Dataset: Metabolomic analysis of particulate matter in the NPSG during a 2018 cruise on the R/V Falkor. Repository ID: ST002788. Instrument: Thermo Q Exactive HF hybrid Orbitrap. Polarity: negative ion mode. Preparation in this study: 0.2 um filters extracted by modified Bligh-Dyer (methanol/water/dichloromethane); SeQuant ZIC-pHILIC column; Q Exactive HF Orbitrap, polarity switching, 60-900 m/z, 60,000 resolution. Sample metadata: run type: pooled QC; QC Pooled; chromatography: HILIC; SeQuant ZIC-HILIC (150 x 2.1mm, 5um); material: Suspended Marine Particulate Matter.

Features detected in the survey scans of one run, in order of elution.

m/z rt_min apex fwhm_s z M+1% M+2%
134.972 21.47 2.9e5 9 - - -
800.769 21.47 2.5e5 8 - - -
507.334 21.47 2.1e5 6 - - -
780.233 21.47 1.5e5 4 - - -
99.006 21.47 1.5e5 7 - - -
683.775 21.48 6.2e5 11 3 67 -
409.357 21.48 5.2e5 21 - - -
376.371 21.48 4.8e5 5 - - -
159.067 21.48 4.7e5 20 - - -
171.960 21.48 4.1e5 38 - - -
149.046 21.48 4.0e5 22 - - -
107.043 21.48 3.9e5 9 - - -
629.783 21.48 3.7e5 27 - - -
774.749 21.48 3.7e5 5 - - -
202.073 21.48 3.2e5 14 - - -
160.051 21.48 3.0e5 19 - - -
146.035 21.48 2.6e5 13 - - -
814.233 21.48 2.5e5 11 - - -
133.040 21.48 2.5e5 10 - - -
116.024 21.48 2.5e5 12 - - -
81.990 21.48 2.5e5 5 - - -
652.817 21.48 2.3e5 12 - - -
387.879 21.48 2.0e5 8 - - -
201.077 21.48 1.8e5 6 - - -
245.958 21.50 4.5e5 11 - - -
139.993 21.50 4.4e5 18 - - -
146.979 21.50 2.7e5 23 - - -
237.932 21.50 1.9e5 5 - - -
137.035 21.53 5.9e5 10 - - -
97.040 21.53 5.1e5 10 - - -
119.024 21.53 5.1e5 7 - - -
120.019 21.53 4.8e5 8 - - -
121.040 21.53 4.5e5 20 - - -
150.030 21.53 4.2e5 8 - - -
164.046 21.53 3.4e5 11 - - -
110.024 21.53 3.4e5 8 - - -
94.029 21.53 2.7e5 10 - - -
140.046 21.53 2.6e5 12 - - -
139.050 21.53 2.2e5 9 - - -
117.020 21.53 2.1e5 7 - - -
176.046 21.53 1.9e5 6 - - -
127.050 21.53 1.6e5 5 - - -
159.031 21.53 1.5e5 7 - - -
283.912 21.55 6.4e4 4 - - -
196.036 21.55 3.5e4 5 - - -
181.073 21.55 3.3e4 5 - - -
151.025 21.56 7.3e4 5 - - -
163.025 21.56 5.8e4 5 - - -
140.009 21.56 4.1e4 5 - - -
181.025 21.56 3.3e4 5 - - -
226.054 21.56 2.6e4 4 - - -
82.016 21.58 9.5e4 5 - - -
128.009 21.58 8.0e4 5 - - -
205.942 21.58 4.5e4 5 - - -
99.977 21.58 4.4e4 5 - - -
